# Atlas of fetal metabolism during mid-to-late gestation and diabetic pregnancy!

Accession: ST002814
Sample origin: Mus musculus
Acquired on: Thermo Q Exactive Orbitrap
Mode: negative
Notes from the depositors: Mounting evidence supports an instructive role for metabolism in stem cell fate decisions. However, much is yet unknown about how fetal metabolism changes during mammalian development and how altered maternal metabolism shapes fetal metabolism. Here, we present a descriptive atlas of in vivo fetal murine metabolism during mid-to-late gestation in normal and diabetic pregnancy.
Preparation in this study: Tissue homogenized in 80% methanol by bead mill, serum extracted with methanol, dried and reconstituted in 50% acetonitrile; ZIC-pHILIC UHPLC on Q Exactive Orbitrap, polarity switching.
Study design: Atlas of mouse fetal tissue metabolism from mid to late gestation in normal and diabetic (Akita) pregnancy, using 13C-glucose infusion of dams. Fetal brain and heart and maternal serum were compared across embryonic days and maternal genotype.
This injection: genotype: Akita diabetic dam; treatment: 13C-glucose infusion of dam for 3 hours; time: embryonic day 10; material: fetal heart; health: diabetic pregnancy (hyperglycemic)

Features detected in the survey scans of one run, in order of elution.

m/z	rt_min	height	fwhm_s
285.2421	1.61	5.7e5	19
327.2527	1.61	5.6e5	24
385.1284	1.61	5.4e5	16
278.2480	1.65	1.3e8	24
171.1376	1.65	5.1e7	14
296.2584	1.65	9.1e6	22
385.1773	1.65	8.7e6	24
385.1643	1.65	8.0e6	19
292.2272	1.65	7.5e6	24
265.1072	1.65	7.3e6	22
401.1592	1.65	6.4e6	22
254.2481	1.65	5.7e6	22
294.2427	1.65	5.1e6	22
211.1327	1.65	4.3e6	16
355.1667	1.65	3.5e6	22
269.1389	1.65	3.3e6	16
169.1219	1.65	2.7e6	16
283.1909	1.65	2.1e6	19
329.2685	1.65	2.0e6	27
308.2221	1.65	1.9e6	19
313.2371	1.65	1.7e6	24
340.2481	1.65	1.6e6	24
183.1377	1.65	1.5e6	16
145.0490	1.65	1.4e6	22
227.2913	1.65	1.4e6	19
342.2640	1.65	1.0e6	27
257.2115	1.65	9.8e5	22
429.1542	1.65	9.6e5	19
315.2530	1.65	9.0e5	16
85.0279	1.65	6.2e5	27
309.2057	1.65	5.7e5	19
280.2096	1.65	5.6e5	27
395.2423	1.65	5.6e5	16
157.1219	1.70	5.6e7	14
417.1541	1.70	3.5e7	22
314.2691	1.70	5.3e6	19
255.1908	1.70	4.7e6	22
312.2535	1.70	4.6e6	19
310.2379	1.70	3.9e6	27
253.1439	1.70	3.5e6	16
226.2166	1.70	2.9e6	22
227.1655	1.70	2.8e6	14
205.1585	1.70	2.5e6	24
199.1327	1.70	2.3e6	19
213.1484	1.70	1.9e6	19
276.2327	1.70	1.8e6	22
198.1851	1.70	1.5e6	19
241.1439	1.70	1.1e6	27
903.4434	1.70	9.9e5	19
460.1593	1.70	9.4e5	16
149.0228	1.70	9.2e5	16
156.1141	1.70	9.1e5	14
329.2320	1.70	8.2e5	19
229.1797	1.70	7.8e5	16
287.2216	1.70	7.6e5	16
455.3516	1.70	6.4e5	19
237.1487	1.70	5.7e5	16
273.1335	1.70	5.5e5	22
225.1486	1.70	5.2e5	16
143.1062	1.74	2.9e8	14
155.1062	1.74	5.4e6	16
165.0394	1.74	4.3e6	16
149.1062	1.74	1.7e6	14
299.2215	1.74	1.3e6	16
227.1277	1.74	1.2e6	19
326.2323	1.74	1.0e6	22
215.1643	1.74	9.2e5	19
249.1693	1.74	7.1e5	16
580.3236	1.74	6.4e5	19
301.2008	1.74	5.9e5	22
193.0856	1.74	5.6e5	19
257.1383	1.74	5.5e5	22
163.0750	1.79	4.5e7	13
233.0756	1.79	1.6e7	11
141.0906	1.79	7.1e6	13
467.1586	1.79	5.2e6	14
328.2481	1.79	3.9e6	16
433.1492	1.79	2.0e6	19
286.2741	1.79	1.8e6	24
155.0698	1.79	1.5e6	19
465.1430	1.79	1.5e6	19
242.1751	1.79	1.3e6	11
162.0182	1.79	1.1e6	16
201.1483	1.79	7.6e5	16
197.1170	1.79	6.0e5	16
143.0615	1.79	5.9e5	11
148.9511	1.83	1.8e7	19
431.1332	1.83	5.5e6	16
185.1170	1.83	2.7e6	16
142.0984	1.83	2.5e6	11
170.1172	1.83	2.3e6	14
285.2060	1.83	2.1e6	24
232.0676	1.83	1.6e6	14
99.0436	1.83	1.3e6	19
168.1015	1.83	1.2e6	16
159.1376	1.83	9.1e5	16
324.0927	1.83	7.5e5	11
150.9468	1.83	7.4e5	16
129.0906	1.88	2.4e7	11
239.1755	1.88	6.2e6	11
